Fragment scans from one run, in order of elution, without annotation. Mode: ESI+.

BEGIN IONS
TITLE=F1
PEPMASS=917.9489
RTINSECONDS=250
265.118 100
237.121 85
917.940 70
235.119 69
712.359 56
711.856 50
794.856 41
207.123 41
246.183 34
110.072 33
173.091 29
166.059 27
663.327 27
712.867 27
266.126 26
136.075 23
227.107 23
785.375 23
412.183 23
663.824 23
726.370 21
785.902 21
786.403 21
185.089 20
611.286 20
445.274 20
120.079 20
589.324 19
END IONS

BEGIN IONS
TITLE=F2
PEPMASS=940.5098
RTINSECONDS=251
940.512 100
446.260 58
447.262 15
428.251 14
348.191 14
330.180 10
261.162 9
680.353 8
233.162 8
248.159 8
681.357 7
349.202 5
662.352 5
300.151 5
199.103 5
937.963 4
359.187 4
593.320 4
282.146 4
217.137 4
693.373 4
167.030 4
187.108 4
144.064 3
202.082 3
449.263 3
478.254 3
331.190 3
END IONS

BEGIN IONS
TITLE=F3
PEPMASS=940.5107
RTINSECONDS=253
940.510 100
129.102 44
349.190 41
446.260 41
120.078 27
168.067 25
593.330 25
126.057 22
428.260 22
110.070 22
171.111 22
784.274 19
348.189 19
902.220 19
680.351 18
754.016 18
682.385 18
683.512 18
594.337 17
622.033 17
152.065 17
330.175 17
631.307 16
298.175 16
350.260 16
321.248 16
385.203 15
637.661 15
END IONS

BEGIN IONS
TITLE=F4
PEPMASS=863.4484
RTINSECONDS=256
173.128 100
201.123 88
272.158 39
183.148 36
373.206 31
243.107 27
453.244 26
211.144 21
173.091 17
325.184 15
129.102 15
258.106 14
174.131 14
342.210 13
370.170 12
226.080 12
200.137 11
374.215 11
552.311 11
356.192 11
186.085 10
228.132 10
312.192 10
259.091 9
273.162 8
128.107 8
396.182 8
770.400 8
END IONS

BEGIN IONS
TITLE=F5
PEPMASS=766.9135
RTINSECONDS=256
201.121 100
173.128 86
183.148 47
272.160 47
325.186 40
243.108 33
129.102 33
195.082 27
173.091 27
211.144 26
373.211 26
136.075 22
240.133 21
174.130 20
273.166 19
342.212 19
356.192 19
326.187 19
679.362 17
207.109 16
110.071 16
159.094 15
736.910 15
169.095 15
764.186 15
737.394 15
223.097 15
254.148 15
END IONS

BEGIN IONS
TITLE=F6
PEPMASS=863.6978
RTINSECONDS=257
173.128 100
201.122 59
272.158 41
373.207 40
243.108 33
453.244 29
183.149 25
211.147 22
325.181 22
342.210 20
129.101 20
173.092 19
273.162 19
174.130 16
115.047 15
226.083 15
781.073 14
258.107 14
141.102 13
284.159 13
145.096 12
829.017 12
110.067 12
326.181 12
861.388 12
552.317 12
141.067 11
229.119 11
END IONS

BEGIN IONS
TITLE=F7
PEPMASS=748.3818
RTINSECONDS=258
203.101 100
110.070 41
330.199 36
129.050 35
129.101 32
199.105 31
183.148 30
136.075 29
120.082 28
396.223 26
304.137 25
564.278 25
224.151 24
283.137 24
226.152 24
213.092 24
296.195 23
536.276 22
479.216 22
169.091 21
503.282 21
115.085 20
226.116 20
252.105 20
326.134 20
180.106 19
204.107 19
227.103 18
END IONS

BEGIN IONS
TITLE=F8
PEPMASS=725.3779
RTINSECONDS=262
200.139 100
579.625 66
129.102 58
126.055 54
195.111 52
183.147 49
175.117 46
325.187 41
136.075 34
167.117 32
212.107 29
102.055 29
201.120 27
98.057 26
110.068 26
579.956 26
546.941 24
622.026 24
155.081 24
155.120 23
211.144 23
240.133 22
280.165 22
722.844 21
212.151 20
410.277 20
229.122 19
183.109 19
END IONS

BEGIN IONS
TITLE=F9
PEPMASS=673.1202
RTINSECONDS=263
129.101 100
136.075 51
460.251 50
156.075 37
284.140 36
240.133 36
110.073 34
187.146 33
185.093 33
169.130 32
657.377 31
157.059 30
279.149 29
173.127 29
145.063 29
327.681 28
169.098 28
215.140 26
557.303 26
258.150 26
120.081 26
147.076 25
213.088 25
216.133 25
173.085 24
133.099 24
244.124 23
270.105 23
END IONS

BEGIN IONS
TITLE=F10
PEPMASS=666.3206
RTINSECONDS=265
622.027 100
129.101 27
623.022 25
152.057 17
104.057 14
136.071 14
363.148 13
159.091 13
110.071 12
120.080 12
147.113 12
211.140 11
173.127 11
497.217 11
558.013 11
289.122 11
214.121 10
254.148 10
226.125 10
172.067 10
541.246 10
185.090 10
217.106 10
143.116 10
169.098 10
195.117 9
477.297 9
132.101 9
END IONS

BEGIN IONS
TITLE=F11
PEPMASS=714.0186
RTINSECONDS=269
120.079 100
129.101 83
143.116 59
213.084 42
226.152 38
249.120 35
211.143 33
201.124 32
277.118 30
272.157 29
329.174 29
215.107 28
612.380 27
185.090 26
199.071 25
471.324 25
227.117 24
270.112 24
207.113 24
147.114 23
155.082 23
263.143 23
183.149 23
246.181 23
399.189 23
200.135 23
426.236 23
136.073 21
END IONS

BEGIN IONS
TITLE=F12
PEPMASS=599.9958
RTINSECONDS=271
129.102 100
120.080 97
110.070 68
183.148 36
136.075 32
209.103 26
260.193 25
103.053 24
242.149 24
171.111 22
147.110 22
130.089 22
201.122 21
374.230 21
437.215 19
309.197 19
130.061 18
211.142 18
200.178 17
226.151 17
348.163 17
141.100 17
229.133 16
200.138 16
343.159 16
181.107 15
235.113 15
244.126 15
END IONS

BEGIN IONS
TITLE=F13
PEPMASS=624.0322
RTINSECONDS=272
622.029 100
540.004 11
477.987 4
558.015 3
475.991 3
393.968 2
455.985 2
624.030 2
END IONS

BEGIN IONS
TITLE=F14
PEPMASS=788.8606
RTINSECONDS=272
120.080 100
129.101 66
393.175 47
435.213 42
227.103 41
195.108 39
270.109 38
185.095 38
102.053 33
289.124 33
417.175 33
530.249 32
214.116 31
242.109 31
664.331 30
348.116 29
158.090 29
233.090 29
173.129 28
262.143 28
213.087 28
407.182 26
503.265 26
512.788 26
284.128 25
464.213 25
187.068 25
211.147 25
END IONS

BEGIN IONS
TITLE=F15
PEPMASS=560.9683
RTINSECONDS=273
188.070 100
237.134 46
146.060 23
166.059 22
209.138 20
110.070 19
205.097 19
350.219 19
159.090 16
220.107 12
129.102 11
238.136 10
189.073 10
451.264 10
227.102 9
223.153 8
164.117 7
251.147 7
145.098 7
199.107 6
201.122 6
173.092 6
318.181 6
199.143 5
136.060 5
452.265 5
240.133 5
380.191 5
END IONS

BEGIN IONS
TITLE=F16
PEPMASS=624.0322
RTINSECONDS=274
622.029 100
540.005 10
477.989 5
558.016 4
393.970 3
475.992 2
624.033 2
455.987 2
END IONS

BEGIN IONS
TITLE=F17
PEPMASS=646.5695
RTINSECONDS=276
251.120 100
120.081 79
129.102 51
206.100 35
171.110 25
488.278 23
643.998 19
136.074 18
279.115 17
275.107 17
201.124 17
233.162 17
227.102 16
230.151 16
207.108 15
110.071 15
330.182 15
175.117 15
617.320 15
200.141 14
337.163 14
173.128 14
201.079 13
403.187 13
310.130 13
104.055 12
327.175 12
200.106 12
END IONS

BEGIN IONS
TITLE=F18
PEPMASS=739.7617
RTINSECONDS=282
568.343 100
129.101 54
120.079 41
328.167 36
173.090 34
569.345 33
136.074 30
98.063 26
213.085 25
667.405 24
454.265 24
355.194 24
226.115 24
226.156 23
155.086 23
256.168 23
284.137 22
547.306 22
159.080 22
169.099 21
167.081 21
211.148 21
427.234 20
143.079 20
231.096 20
553.329 20
243.133 20
185.091 19
END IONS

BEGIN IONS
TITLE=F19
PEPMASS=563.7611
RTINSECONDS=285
237.123 100
235.117 41
136.075 38
400.158 25
265.116 22
285.134 20
497.214 19
257.136 18
120.082 17
382.182 17
110.072 15
238.124 13
192.101 12
174.089 11
207.124 11
201.122 10
382.151 9
137.079 9
364.172 9
219.129 9
106.052 8
173.127 8
401.165 8
101.074 8
313.129 8
166.061 8
283.142 8
103.056 7
END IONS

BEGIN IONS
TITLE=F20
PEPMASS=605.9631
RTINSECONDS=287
110.070 100
136.074 59
235.119 52
129.101 45
166.059 44
237.123 43
120.080 36
282.118 23
497.212 20
485.250 19
207.125 18
212.119 17
540.278 17
582.261 17
247.145 17
265.117 16
181.131 16
128.070 16
285.134 15
481.207 15
480.709 14
225.099 14
600.268 14
153.070 14
353.152 14
159.094 14
200.139 13
197.100 13
END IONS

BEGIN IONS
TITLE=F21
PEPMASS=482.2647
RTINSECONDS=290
159.090 100
120.080 59
251.151 44
129.101 43
130.064 37
273.134 31
240.135 26
332.227 23
169.074 22
110.072 20
186.122 20
199.179 18
214.116 18
240.099 18
362.183 15
160.094 15
234.124 14
204.134 14
223.156 14
297.155 14
301.128 14
170.080 14
414.212 13
198.124 13
256.110 13
239.078 12
241.101 12
372.150 12
END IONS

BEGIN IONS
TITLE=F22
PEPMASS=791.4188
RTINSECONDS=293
237.134 100
129.102 47
659.345 45
166.060 38
159.090 33
110.071 30
350.217 28
186.124 23
451.266 22
351.220 22
220.106 22
602.319 21
240.133 20
372.199 19
251.149 18
201.121 17
380.191 17
209.139 16
238.135 16
173.094 13
750.884 13
356.144 13
452.269 13
227.100 13
199.107 12
215.135 12
416.256 12
169.132 12
END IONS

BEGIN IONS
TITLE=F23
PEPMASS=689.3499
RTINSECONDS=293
129.102 100
201.124 35
212.106 34
159.090 32
110.071 28
299.208 26
136.074 24
284.122 23
540.005 23
285.126 22
203.140 21
249.158 21
397.213 21
321.006 20
602.027 20
226.157 20
342.105 20
300.150 19
598.351 19
209.101 19
582.011 19
261.163 18
104.054 18
130.105 18
167.080 18
238.117 18
596.821 18
553.304 18
END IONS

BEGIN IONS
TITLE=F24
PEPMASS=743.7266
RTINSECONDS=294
659.348 100
129.102 64
159.079 61
173.091 48
131.081 38
660.352 37
359.191 37
258.143 34
412.217 34
183.112 32
201.122 32
430.225 32
315.128 31
602.326 29
416.258 29
313.148 28
245.077 27
173.127 27
143.119 25
141.102 24
543.312 24
254.148 24
661.348 23
186.125 22
214.120 22
213.122 21
428.215 21
341.180 20
END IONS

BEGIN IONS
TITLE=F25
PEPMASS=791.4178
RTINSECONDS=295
237.134 100
129.100 98
659.343 85
110.071 65
166.060 52
159.088 51
451.260 45
700.369 45
240.132 45
197.131 44
186.122 44
223.153 38
155.079 37
751.406 37
175.118 36
183.145 36
352.198 36
213.085 35
171.109 35
120.079 34
231.121 34
758.412 33
209.142 33
242.154 32
101.069 31
232.139 31
269.126 30
326.170 30
END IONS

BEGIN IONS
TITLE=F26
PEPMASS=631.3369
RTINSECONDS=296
237.133 100
159.091 60
166.060 43
129.101 42
110.071 42
350.219 41
220.106 40
186.123 25
451.267 23
229.116 22
183.112 21
209.141 21
356.142 19
132.080 17
245.076 17
258.146 16
238.138 15
227.102 15
201.124 14
453.255 13
223.155 13
130.066 13
102.053 12
251.150 12
147.113 11
214.119 11
351.216 11
217.081 11
END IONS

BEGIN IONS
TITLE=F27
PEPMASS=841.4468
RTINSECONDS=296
237.136 100
110.071 79
129.101 77
187.072 55
451.265 49
350.213 48
120.082 44
136.075 44
220.104 42
195.111 41
155.080 40
169.097 39
159.091 37
183.149 35
344.140 35
547.792 33
102.057 32
201.118 31
356.143 30
198.086 28
352.197 28
227.102 28
528.261 27
457.191 27
831.961 27
300.152 26
166.060 25
169.132 25
END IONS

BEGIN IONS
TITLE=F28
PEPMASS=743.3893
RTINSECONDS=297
129.102 100
201.122 40
159.077 39
102.054 36
158.094 35
195.082 31
141.101 29
418.171 28
660.355 26
187.108 25
171.111 25
217.134 25
229.117 25
284.139 24
120.079 24
110.072 24
127.084 24
240.132 24
213.081 23
170.062 22
315.183 22
156.077 22
607.273 22
564.247 21
243.139 21
716.878 21
659.350 21
130.047 21
END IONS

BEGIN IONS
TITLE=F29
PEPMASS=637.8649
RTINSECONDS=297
129.101 100
283.175 40
227.175 34
136.075 31
226.153 29
221.130 28
226.117 27
199.180 26
173.093 26
215.135 25
602.017 24
229.127 22
214.112 21
409.273 21
115.086 21
120.079 21
143.114 20
183.115 20
270.105 20
293.124 20
284.171 20
171.076 19
278.113 19
444.205 19
157.059 18
227.102 18
243.136 18
455.288 18
END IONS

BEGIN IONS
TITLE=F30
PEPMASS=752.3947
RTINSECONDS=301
129.102 100
237.135 62
166.060 36
136.075 31
189.120 29
227.103 28
110.070 28
221.093 27
358.178 25
350.217 24
258.109 24
284.126 24
201.087 24
195.112 23
159.088 23
244.089 22
187.143 22
544.267 22
730.385 22
201.122 22
313.185 21
120.082 20
737.833 20
329.179 20
185.092 19
101.072 19
451.272 19
484.245 19
END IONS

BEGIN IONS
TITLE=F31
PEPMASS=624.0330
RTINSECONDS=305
622.029 100
540.005 10
477.987 5
558.016 4
475.992 3
455.986 2
393.969 2
415.972 2
END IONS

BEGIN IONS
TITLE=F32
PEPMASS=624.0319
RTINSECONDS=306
622.029 100
540.005 10
477.988 4
558.014 4
393.968 3
475.992 3
455.986 3
624.031 2
END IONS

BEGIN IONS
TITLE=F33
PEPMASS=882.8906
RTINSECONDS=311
129.100 100
185.091 83
155.081 68
136.076 50
215.143 45
120.080 44
227.100 39
388.097 38
173.127 36
243.133 34
201.127 33
199.105 32
187.103 30
110.072 29
143.079 29
213.087 29
445.219 29
622.306 29
270.139 28
156.078 27
500.258 27
315.131 27
284.125 27
216.099 27
216.137 27
204.093 26
337.150 26
197.128 26
END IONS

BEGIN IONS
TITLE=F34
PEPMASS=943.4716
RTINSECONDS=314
318.170 100
279.121 63
251.125 50
495.217 31
199.110 30
943.470 27
129.103 26
120.082 26
461.229 23
626.310 20
330.186 20
608.302 18
479.237 18
348.190 16
465.242 16
598.316 15
348.142 15
280.125 15
353.178 14
319.173 14
227.107 14
392.206 14
282.147 12
466.238 11
552.277 11
451.240 11
260.114 10
238.118 10
END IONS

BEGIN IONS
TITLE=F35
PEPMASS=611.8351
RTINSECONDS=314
159.079 100
129.105 36
386.200 31
187.074 31
110.073 29
272.091 26
120.083 25
173.132 25
325.112 23
428.230 21
340.148 21
146.066 21
167.095 20
254.090 20
130.061 19
181.097 19
272.178 18
229.123 18
302.108 18
155.124 18
175.119 18
212.117 17
200.141 17
503.298 16
223.064 16
469.244 16
213.088 16
157.063 16
END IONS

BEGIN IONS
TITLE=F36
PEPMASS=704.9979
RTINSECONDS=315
129.107 100
260.117 57
187.151 42
136.081 39
149.080 30
215.147 28
373.203 25
186.131 24
102.059 23
120.085 22
110.075 21
104.057 21
604.407 20
300.130 19
201.131 19
668.931 18
197.135 17
175.126 16
214.163 16
203.074 15
240.144 15
101.075 14
243.142 14
200.146 14
401.182 14
183.120 13
244.101 12
669.436 12
END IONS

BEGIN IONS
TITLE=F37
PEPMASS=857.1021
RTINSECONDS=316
260.115 100
129.107 75
187.151 44
215.147 40
373.204 39
149.080 36
725.955 31
104.056 25
300.130 22
790.006 22
120.085 20
186.131 20
102.058 19
201.131 17
383.169 17
243.088 17
790.509 16
243.144 16
136.081 16
661.933 15
726.455 15
401.182 15
344.196 15
661.430 14
244.101 14
854.539 14
185.099 14
200.146 13
END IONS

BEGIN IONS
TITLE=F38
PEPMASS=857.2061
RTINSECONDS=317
260.117 100
129.108 80
187.152 45
373.205 37
149.080 28
215.148 27
725.961 23
104.057 22
300.132 22
201.131 21
136.081 20
110.075 20
243.092 20
726.459 19
790.512 18
383.171 17
790.007 16
401.183 16
661.436 16
244.102 15
186.132 15
102.059 13
261.120 13
197.135 13
229.128 12
854.041 12
240.144 12
261.170 11
END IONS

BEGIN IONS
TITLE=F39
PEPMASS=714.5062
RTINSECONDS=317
129.108 100
260.117 56
136.081 40
187.151 40
186.132 24
215.149 24
373.204 24
102.059 22
120.086 21
104.057 21
149.080 21
110.076 21
300.132 17
661.432 17
243.144 15
214.164 14
661.937 14
201.132 14
197.137 13
244.103 13
401.183 13
243.088 13
240.144 13
209.101 12
261.170 11
203.075 11
157.103 11
195.122 11
END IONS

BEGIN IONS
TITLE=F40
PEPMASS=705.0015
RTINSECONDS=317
129.108 100
260.117 57
187.151 47
136.081 42
149.080 25
215.147 22
604.407 22
373.204 22
201.131 21
110.075 21
104.057 20
668.935 20
300.131 20
120.086 20
102.059 19
186.131 19
197.137 16
242.159 16
669.435 16
183.120 16
244.103 15
251.159 14
157.104 14
261.169 14
175.126 14
453.823 14
243.090 14
185.100 14
END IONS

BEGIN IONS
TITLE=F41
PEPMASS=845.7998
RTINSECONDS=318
129.108 100
260.117 73
187.151 37
217.146 30
201.131 27
215.148 27
136.081 25
149.080 25
120.085 23
300.132 19
243.144 19
102.058 19
110.075 19
373.204 17
175.126 17
172.122 16
383.173 15
104.057 15
229.128 14
797.013 14
243.090 13
200.148 13
733.486 13
228.182 13
669.432 13
232.121 12
732.984 12
604.408 12
END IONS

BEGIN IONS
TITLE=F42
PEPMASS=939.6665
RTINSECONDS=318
260.118 100
129.108 90
373.206 54
187.151 49
201.132 44
215.149 36
229.128 32
240.141 28
175.124 25
733.487 25
243.144 24
300.132 24
261.120 23
401.183 22
104.057 22
136.082 20
243.089 20
244.141 19
520.281 19
216.151 19
668.932 19
344.197 19
732.987 19
110.077 18
665.915 18
233.175 17
891.327 17
217.091 17
END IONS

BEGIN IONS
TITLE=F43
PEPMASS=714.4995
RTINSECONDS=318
129.107 100
120.085 57
136.080 34
260.114 19
159.097 19
110.075 14
240.106 13
201.130 13
102.059 13
104.056 13
187.151 13
186.131 12
358.165 11
200.145 10
233.173 10
258.119 10
373.201 10
240.143 9
130.110 9
235.117 9
215.146 8
300.128 8
130.069 8
244.101 8
197.135 7
149.080 7
201.095 7
155.087 6
END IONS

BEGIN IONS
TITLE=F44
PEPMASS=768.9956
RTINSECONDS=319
129.107 100
120.085 50
136.080 31
159.097 19
358.165 15
233.173 15
240.106 15
110.076 14
260.115 14
201.130 13
240.142 13
173.133 12
102.058 11
187.151 10
186.131 10
155.086 10
249.131 10
215.146 9
257.205 9
129.070 9
300.128 9
130.055 9
130.110 8
104.057 8
173.098 8
261.167 8
195.093 8
229.126 8
END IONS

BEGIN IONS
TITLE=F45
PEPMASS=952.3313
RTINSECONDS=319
260.115 100
129.107 63
373.202 61
187.151 45
215.146 42
149.079 32
104.057 31
854.533 29
789.999 28
300.130 28
229.124 27
725.952 25
102.056 23
201.131 23
243.142 22
244.101 21
136.080 21
401.181 21
520.281 21
120.086 21
185.097 20
344.196 20
261.118 18
186.130 18
790.498 17
110.076 16
383.168 16
232.120 16
END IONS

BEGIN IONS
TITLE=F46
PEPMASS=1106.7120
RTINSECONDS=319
129.107 100
329.156 57
258.116 54
240.106 51
110.075 24
120.085 21
458.202 20
136.079 20
480.298 20
101.074 17
608.396 17
129.069 16
186.128 16
257.208 16
358.167 14
159.095 14
312.129 14
709.064 13
330.159 13
212.112 12
200.147 12
277.131 11
260.117 11
709.739 11
235.116 10
899.044 10
1063.599 10
348.170 9
END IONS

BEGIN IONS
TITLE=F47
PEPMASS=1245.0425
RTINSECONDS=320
129.105 100
329.153 85
458.201 65
240.103 62
258.116 49
136.079 42
480.297 41
120.084 39
130.108 35
240.139 35
257.206 31
129.069 31
608.394 31
330.160 29
241.108 27
259.113 27
933.448 27
852.118 26
1206.740 25
170.065 22
736.500 22
186.128 21
110.075 19
245.136 19
356.242 18
243.152 18
976.822 18
301.140 17
END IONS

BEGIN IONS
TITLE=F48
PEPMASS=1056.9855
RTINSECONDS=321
129.106 100
593.335 82
593.838 74
260.112 60
143.121 48
136.080 39
201.129 36
691.395 34
513.312 32
110.073 32
358.182 31
149.077 29
104.054 28
173.132 26
325.195 26
130.069 25
594.332 25
300.130 25
261.118 25
282.156 25
295.148 24
230.157 24
555.300 24
715.404 24
175.079 23
554.302 23
486.230 23
691.899 22
END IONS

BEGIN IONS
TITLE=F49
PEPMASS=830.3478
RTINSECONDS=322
129.103 100
120.083 54
136.077 35
159.093 27
240.100 26
110.072 20
201.124 17
130.053 16
358.157 15
102.056 14
129.067 14
258.112 13
173.130 12
112.040 12
195.090 11
261.162 11
155.084 11
130.106 10
186.126 10
104.055 10
257.197 9
228.137 9
329.148 8
173.094 8
302.120 8
480.288 8
121.085 7
212.107 7
END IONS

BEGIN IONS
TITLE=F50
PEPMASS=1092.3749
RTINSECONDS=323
242.153 100
120.082 55
131.119 43
225.125 24
313.190 21
207.115 20
208.098 17
201.089 17
243.155 15
339.205 15
173.092 14
136.077 14
129.103 13
214.158 12
431.144 9
219.116 8
316.117 8
172.110 8
235.110 8
672.286 8
200.105 7
155.082 7
171.116 6
200.142 6
226.128 6
183.151 6
236.114 6
360.111 6
END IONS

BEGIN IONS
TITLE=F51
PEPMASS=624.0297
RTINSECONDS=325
622.027 100
540.004 11
477.987 4
558.013 3
475.992 3
455.984 2
393.968 2
END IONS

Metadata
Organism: Homo sapiens
Mass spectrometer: maXis
Preparation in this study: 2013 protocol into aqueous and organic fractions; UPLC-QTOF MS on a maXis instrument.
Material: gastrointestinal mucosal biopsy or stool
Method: aqueous extract, maXis
Title: Human dataset
Keywords: Human, Gastrointestinal tract
